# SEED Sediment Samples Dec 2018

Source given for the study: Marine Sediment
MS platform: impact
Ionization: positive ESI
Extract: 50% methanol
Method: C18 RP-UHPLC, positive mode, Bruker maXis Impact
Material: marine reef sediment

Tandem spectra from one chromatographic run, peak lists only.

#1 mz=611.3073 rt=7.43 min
200.951|19; 227.198|11; 307.262|9; 336.927|9; 567.006|6; 591.362|6; 607.885|7; 609.373|8; 611.308|1000.

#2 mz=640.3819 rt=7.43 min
89.057|40; 128.952|31; 133.088|21; 227.202|59; 307.267|32; 481.263|22; 596.022|87; 596.353|73; 596.688|29; 625.357|28; 637.369|51; 637.883|25; 638.367|25; 640.380|1000.

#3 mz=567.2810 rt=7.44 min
226.950|10; 227.200|37; 228.204|7; 565.339|6; 567.281|1000.

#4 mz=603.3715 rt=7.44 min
95.086|11; 133.084|18; 307.262|36; 308.267|13; 581.345|70; 581.679|53; 582.012|18; 582.345|21; 599.875|14; 600.371|20; 600.873|18; 601.343|14; 601.390|25; 603.370|1000.

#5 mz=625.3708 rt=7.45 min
477.991|59; 540.006|138; 558.018|40; 622.028|1000; 623.031|255; 625.370|139.

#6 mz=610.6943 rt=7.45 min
89.060|23; 200.952|77; 307.262|27; 566.671|32; 567.005|35; 569.311|15; 580.353|37; 587.011|17; 596.350|31; 607.390|26; 607.878|44; 608.384|19; 608.688|20; 610.693|1000.

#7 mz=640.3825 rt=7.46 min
89.058|20; 133.086|21; 227.201|44; 307.263|79; 308.264|20; 363.196|19; 364.219|24; 596.018|123; 596.349|60; 596.691|59; 597.013|19; 636.879|24; 638.383|34; 640.380|1000.

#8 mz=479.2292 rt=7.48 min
255.231|83; 479.228|1000.

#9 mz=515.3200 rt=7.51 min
87.045|13; 89.059|14; 109.102|20; 123.117|15; 128.952|18; 163.147|20; 271.158|17; 307.260|16; 419.233|15; 463.252|22; 515.318|1000.

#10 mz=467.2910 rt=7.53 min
80.949|60; 89.060|89; 95.083|73; 227.196|180; 228.210|66; 255.232|148; 271.116|155; 465.348|79; 467.288|1000.

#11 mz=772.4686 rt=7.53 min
89.060|11; 133.088|9; 221.139|6; 226.950|14; 307.263|41; 308.270|7; 706.429|33; 706.932|27; 707.437|14; 753.445|9; 768.786|6; 769.470|10; 772.469|1000.

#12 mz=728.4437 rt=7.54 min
89.060|13; 133.085|21; 200.953|5; 307.262|50; 308.268|12; 662.406|9; 662.910|10; 709.756|5; 710.098|9; 724.768|6; 726.759|6; 728.442|1000.

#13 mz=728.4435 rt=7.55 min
89.060|5; 133.086|13; 177.111|7; 255.233|17; 307.264|35; 309.278|8; 662.403|14; 662.898|8; 663.409|6; 692.414|8; 725.429|10; 725.938|6; 728.442|1000.

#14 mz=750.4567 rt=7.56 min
89.059|11; 133.086|12; 226.952|10; 307.264|39; 308.266|9; 684.418|50; 684.918|33; 685.419|17; 685.921|12; 724.098|15; 724.768|13; 747.450|10; 747.491|10; 750.454|1000.

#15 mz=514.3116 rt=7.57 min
133.086|30; 199.093|26; 375.202|24; 511.340|24; 512.500|21; 514.310|1000.

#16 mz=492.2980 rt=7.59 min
265.081|85; 492.295|1000.

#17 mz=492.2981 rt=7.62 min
87.044|52; 265.081|100; 281.243|51; 492.296|1000.

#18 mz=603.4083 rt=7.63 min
375.197|7; 599.412|11; 600.416|171; 601.420|45; 603.408|1000.

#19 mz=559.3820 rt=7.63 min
331.175|7; 556.390|176; 557.393|51; 559.381|1000.

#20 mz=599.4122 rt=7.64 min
200.952|10; 227.202|6; 255.233|36; 283.264|12; 573.337|6; 573.680|8; 574.012|6; 596.362|33; 596.869|26; 597.027|6; 597.367|17; 597.870|10; 599.413|1000.

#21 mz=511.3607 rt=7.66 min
511.360|1000.

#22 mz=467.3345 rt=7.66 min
467.334|1000.

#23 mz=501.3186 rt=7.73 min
90.978|60; 128.952|74; 158.965|167; 226.951|114; 379.283|60; 499.290|48; 501.320|1000.

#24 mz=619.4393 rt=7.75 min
331.954|7; 351.961|6; 393.970|16; 413.978|6; 415.971|10; 455.987|15; 475.994|15; 477.987|27; 540.005|85; 541.009|7; 558.019|27; 596.692|8; 597.025|10; 619.439|1000.

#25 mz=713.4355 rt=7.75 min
90.977|15; 131.069|12; 200.952|13; 281.250|11; 283.262|18; 307.262|25; 378.918|11; 515.320|11; 523.354|22; 644.009|14; 670.410|13; 710.429|25; 711.465|183; 713.437|1000.

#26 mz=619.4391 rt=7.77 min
331.953|31; 393.972|62; 413.975|23; 415.973|33; 455.986|54; 475.994|63; 477.988|105; 540.006|270; 541.008|25; 558.016|91; 596.691|48; 597.031|43; 597.360|34; 619.439|1000.

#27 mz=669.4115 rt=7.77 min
133.086|8; 200.951|8; 226.949|6; 283.261|7; 307.263|19; 626.038|8; 667.426|15; 669.410|1000.

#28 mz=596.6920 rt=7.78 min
190.921|32; 200.950|161; 309.277|106; 352.913|41; 358.220|36; 552.997|37; 553.672|37; 559.353|46; 582.010|40; 594.871|33; 596.691|1000.

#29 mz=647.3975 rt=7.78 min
307.264|18; 626.040|6; 647.397|1000.

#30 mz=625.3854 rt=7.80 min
477.989|35; 540.004|103; 558.016|33; 622.029|802; 623.033|207; 625.384|1000.
